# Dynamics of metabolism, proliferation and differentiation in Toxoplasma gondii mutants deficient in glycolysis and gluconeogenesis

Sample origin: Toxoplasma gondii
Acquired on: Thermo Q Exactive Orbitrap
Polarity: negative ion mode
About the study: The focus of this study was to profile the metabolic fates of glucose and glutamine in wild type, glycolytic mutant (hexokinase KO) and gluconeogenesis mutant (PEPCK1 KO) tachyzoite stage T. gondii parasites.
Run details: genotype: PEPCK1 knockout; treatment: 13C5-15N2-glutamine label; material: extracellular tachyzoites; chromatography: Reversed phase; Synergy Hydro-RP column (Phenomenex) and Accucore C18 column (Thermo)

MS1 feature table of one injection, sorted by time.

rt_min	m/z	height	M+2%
16.07	801.500	7.0e4	-
16.07	796.510	1.5e5	-
16.08	656.575	1.2e5	-
16.08	863.564	1.0e5	-
16.08	275.168	6.6e4	-
16.08	834.614	6.3e4	-
16.08	257.175	6.0e4	-
16.08	465.333	1.2e5	-
16.08	253.144	6.8e4	-
16.08	142.980	6.4e4	-
16.08	175.060	6.1e4	-
16.08	205.071	6.1e4	-
16.09	154.013	9.6e4	-
16.09	695.392	1.4e5	-
16.09	641.384	9.5e4	-
16.09	405.267	7.1e4	-
16.09	173.044	6.0e4	-
16.10	191.034	7.6e4	-
16.10	193.049	6.1e4	-
16.11	629.428	8.1e4	-
16.11	367.091	2.0e5	-
16.11	437.114	1.7e5	-
16.11	310.177	1.4e5	-
16.11	112.998	8.4e4	-
16.12	366.098	1.4e5	-
16.12	187.060	1.0e5	-
16.12	800.496	6.6e4	-
16.12	356.113	6.5e4	-
16.12	130.991	6.4e4	-
16.12	163.002	1.1e5	-
16.13	830.454	7.3e4	-
16.13	898.395	6.5e4	-
16.13	645.326	1.5e5	-
16.13	138.012	6.4e4	-
16.14	380.976	8.3e4	-
16.14	269.139	6.2e4	-
16.14	370.130	1.6e5	-
16.14	243.196	1.1e5	-
16.14	829.452	7.7e4	-
16.14	848.649	7.4e4	-
16.14	393.171	7.3e4	-
16.14	646.329	6.9e4	-
16.14	387.114	6.8e4	-
16.15	683.594	1.1e5	-
16.15	184.014	7.8e4	-
16.15	624.348	6.8e4	-
16.15	396.185	8.3e4	-
16.15	197.026	6.5e4	-
16.16	523.348	1.4e5	-
16.16	645.439	8.7e4	-
16.16	160.068	6.5e4	-
16.16	794.547	6.4e4	-
16.16	174.084	1.1e5	-
16.16	119.946	1.1e5	-
16.16	676.965	9.3e4	-
16.16	609.329	8.6e4	-
16.16	505.338	7.3e4	-
16.16	805.361	6.3e4	-
16.17	822.576	1.1e5	-
16.17	513.161	8.3e4	-
16.17	330.979	7.8e4	-
16.17	412.096	7.4e4	-
16.17	351.237	2.7e5	-
16.17	504.341	1.8e5	-
16.17	623.344	1.5e5	-
16.17	762.463	1.2e5	-
16.17	347.258	1.2e5	-
16.17	505.102	9.6e4	-
16.17	327.190	9.2e4	-
16.17	775.484	9.2e4	-
16.17	513.320	9.1e4	-
16.17	186.112	8.5e4	-
16.17	692.458	7.8e4	-
16.17	888.567	7.8e4	-
16.17	830.452	7.0e4	-
16.17	701.424	6.8e4	-
16.17	677.495	6.6e4	-
16.17	241.107	6.3e4	-
16.17	439.111	6.0e4	-
16.18	816.448	1.5e5	-
16.18	600.323	1.4e5	-
16.18	631.310	1.0e5	-
16.18	818.591	9.2e4	-
16.18	820.561	8.6e4	-
16.18	480.309	7.2e4	-
16.18	691.395	6.7e4	-
16.18	255.160	6.4e4	-
16.18	277.144	6.2e4	-
16.18	786.524	6.1e4	-
16.18	450.298	6.1e4	-
16.18	804.574	3.0e5	-
16.18	722.505	1.8e5	-
16.18	220.146	1.5e5	-
16.18	748.520	1.3e5	-
16.18	856.606	7.3e4	-
16.18	146.907	6.8e4	-
16.19	124.000	9.1e4	-
16.19	259.153	6.8e4	-
16.19	370.243	1.3e5	-
16.19	219.087	9.6e4	-
